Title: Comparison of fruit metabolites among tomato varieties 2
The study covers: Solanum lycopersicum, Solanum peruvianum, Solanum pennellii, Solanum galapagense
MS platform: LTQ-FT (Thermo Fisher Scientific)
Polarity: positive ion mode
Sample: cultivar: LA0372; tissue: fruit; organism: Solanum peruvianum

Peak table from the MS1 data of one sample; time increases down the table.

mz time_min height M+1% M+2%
570.326 39.05 8.6e3 - -
540.621 39.05 6.0e3 - -
718.501 39.05 5.2e3 - -
308.001 39.12 1.9e4 - -
717.540 39.12 7.6e3 - -
142.097 39.15 1.7e4 - -
810.883 39.15 1.1e4 - -
541.281 39.18 4.1e4 - -
583.415 39.18 1.1e4 - -
611.275 39.18 6.3e3 - -
812.421 39.21 9.1e3 - -
610.212 39.21 7.9e3 - -
236.178 39.21 5.8e3 - -
236.186 39.21 5.6e3 - -
610.298 39.27 8.0e3 - -
266.233 39.31 3.4e4 - -
1119.686 39.34 5.3e3 - -
553.262 39.37 8.8e3 - -
754.540 39.40 1.2e4 - -
249.206 39.43 3.0e4 - -
540.938 39.43 1.5e4 - -
540.621 39.43 7.6e3 - -
280.248 39.46 5.5e3 - -
235.183 39.49 3.0e4 - -
345.282 39.52 9.4e3 - -
811.439 39.55 5.4e3 - -
719.534 39.61 5.9e3 - -
520.332 39.63 2.6e4 25 -
224.186 39.63 5.2e3 - -
541.282 39.66 3.4e4 - -
718.514 39.66 8.2e3 - -
249.206 39.69 2.6e4 - -
309.998 39.69 1.9e4 - -
327.271 39.71 9.8e3 - -
731.542 39.71 9.3e3 - -
308.001 39.74 2.3e4 - -
143.118 39.74 6.6e3 - -
1101.659 39.77 9.3e3 - -
1120.733 39.77 9.2e3 - -
470.357 39.83 1.3e4 - -
546.279 39.83 8.7e3 - -
249.206 39.86 2.6e4 - -
818.413 39.86 1.6e4 - -
810.883 39.92 1.1e4 - -
811.401 39.92 9.0e3 - -
717.541 39.92 8.9e3 - -
609.240 39.92 5.6e3 - -
454.288 39.95 2.4e4 - -
541.616 39.98 1.1e4 - -
754.541 40.01 1.3e4 - -
541.273 40.01 6.3e3 - -
1139.611 40.07 6.7e3 - -
540.621 40.10 8.3e3 - -
810.434 40.13 9.8e3 - -
718.515 40.19 8.6e3 - -
1119.690 40.22 5.8e3 - -
266.233 40.28 2.8e4 - -
249.206 40.28 2.8e4 - -
609.241 40.31 6.2e3 - -
338.342 40.34 2.3e4 - -
733.416 40.34 1.1e4 - -
812.421 40.34 8.8e3 - -
236.177 40.34 5.9e3 - -
810.396 40.37 2.4e4 - -
540.957 40.40 6.1e3 - -
717.511 40.47 3.2e4 - -
719.533 40.47 8.6e3 - -
1139.609 40.47 8.5e3 - -
717.541 40.47 8.0e3 - -
143.060 40.47 7.9e3 - -
810.935 40.47 6.8e3 - -
378.020 40.47 5.4e3 - -
1101.660 40.50 9.7e3 - -
751.426 40.50 8.6e3 - -
271.188 40.50 6.6e3 - -
541.616 40.52 1.2e4 - -
610.299 40.52 7.4e3 - -
377.033 40.52 5.5e3 - -
612.291 40.52 5.2e3 - -
249.206 40.55 2.2e4 - -
380.040 40.55 7.7e3 - -
1254.538 40.59 9.4e3 - -
540.621 40.59 7.3e3 - -
142.097 40.61 1.5e4 - -
546.278 40.61 9.6e3 - -
345.282 40.61 9.0e3 - -
718.530 40.64 5.1e4 - -
1102.663 40.64 1.0e4 - -
469.348 40.64 7.7e3 - -
745.557 40.68 1.3e4 - -
1253.532 40.68 1.1e4 - -
143.118 40.68 9.4e3 - -
730.521 40.68 5.3e3 - -
266.233 40.71 2.5e4 - -
810.382 40.71 1.1e4 - -
717.553 40.71 4.6e3 - -
468.420 40.73 1.4e4 - -
142.098 40.73 1.4e4 - -
756.556 40.73 1.3e4 - -
198.185 40.73 9.5e3 - -
339.345 40.73 8.7e3 - -
507.228 40.82 1.5e4 - -
540.939 40.82 1.2e4 - -
540.957 40.82 5.5e3 - -
810.898 40.85 2.4e4 - -
327.272 40.85 1.0e4 - -
311.995 40.85 8.3e3 - -
266.233 40.91 3.0e4 - -
381.036 40.94 2.7e4 - -
810.936 40.94 1.0e4 - -
636.425 40.97 1.1e4 - -
376.023 40.97 7.0e3 - -
338.342 41.05 4.4e4 - -
309.998 41.05 1.5e4 - -
1120.734 41.05 8.1e3 - -
545.944 41.08 9.6e3 95 -
236.187 41.08 5.5e3 - -
540.604 41.14 1.8e4 - -
1125.646 41.14 5.6e3 - -
249.206 41.17 2.5e4 - -
339.345 41.17 1.3e4 - -
726.361 41.17 8.1e3 - -
198.185 41.20 9.5e3 - -
1119.689 41.20 5.4e3 - -
540.622 41.23 7.5e3 - -
380.040 41.23 5.5e3 - -
609.242 41.23 5.0e3 - -
469.347 41.25 9.4e3 - -
309.998 41.28 1.5e4 - -
1102.665 41.28 6.2e3 - -
811.383 41.31 7.1e3 - -
541.282 41.34 3.4e4 - -
1253.536 41.34 1.2e4 - -
756.557 41.34 9.3e3 - -
810.936 41.34 8.6e3 - -
271.188 41.37 8.0e3 - -
311.995 41.37 7.0e3 - -
610.212 41.37 7.0e3 - -
716.537 41.40 2.9e4 38 -
550.402 41.40 1.3e4 - -
266.233 41.45 2.3e4 - -
540.956 41.45 9.5e3 - -
378.039 41.48 3.0e4 - -
718.514 41.48 9.3e3 - -
742.540 41.48 6.3e3 - -
486.431 41.54 3.0e4 - -
382.030 41.54 1.7e4 - -
811.401 41.54 1.2e4 - -
716.548 41.54 1.1e4 - -
1101.659 41.57 9.3e3 - -
236.178 41.57 8.8e3 - -
309.998 41.60 2.3e4 - -
1254.535 41.60 1.0e4 - -
142.098 41.63 1.4e4 - -
143.118 41.63 9.1e3 - -
810.382 41.66 1.1e4 - -
730.522 41.66 8.0e3 - -
818.413 41.69 1.5e4 - -
266.233 41.72 2.5e4 - -
810.397 41.72 2.4e4 73 -
381.036 41.72 2.4e4 - -
380.042 41.72 6.2e3 - -
1120.735 41.75 1.1e4 - -
338.338 41.75 8.6e3 - -
1102.664 41.75 5.8e3 - -
810.435 41.78 8.3e3 - -
540.604 41.80 1.4e4 - -
1495.756 41.80 1.0e4 - -
717.541 41.80 9.4e3 - -
235.174 41.80 5.0e3 - -
541.616 41.83 1.2e4 - -
812.421 41.83 9.1e3 - -
471.347 41.83 8.3e3 - -
266.233 41.86 2.4e4 - -
143.060 41.86 5.8e3 - -
609.241 41.89 7.5e3 - -
309.998 41.92 2.3e4 - -
810.937 41.92 1.0e4 - -
541.275 41.95 9.1e3 - -
345.282 41.98 1.1e4 - -
469.347 41.98 9.2e3 - -
376.023 42.01 5.0e3 - -
249.206 42.05 2.6e4 - -
731.526 42.05 6.2e3 - -
378.187 42.05 4.9e3 - -
876.585 42.08 1.4e4 - -
339.345 42.08 1.2e4 - -
239.212 42.08 1.1e4 - -
236.186 42.08 6.1e3 - -
611.278 42.14 5.8e3 - -
877.610 42.20 3.4e4 28 -
266.233 42.20 2.6e4 - -
1139.617 42.20 5.9e3 - -
308.001 42.23 2.2e4 - -
359.748 42.23 1.2e4 - -
811.400 42.23 1.1e4 - -
540.621 42.23 7.5e3 - -
780.537 42.23 6.3e3 - -
359.744 42.26 9.5e3 - -
143.118 42.26 7.1e3 - -
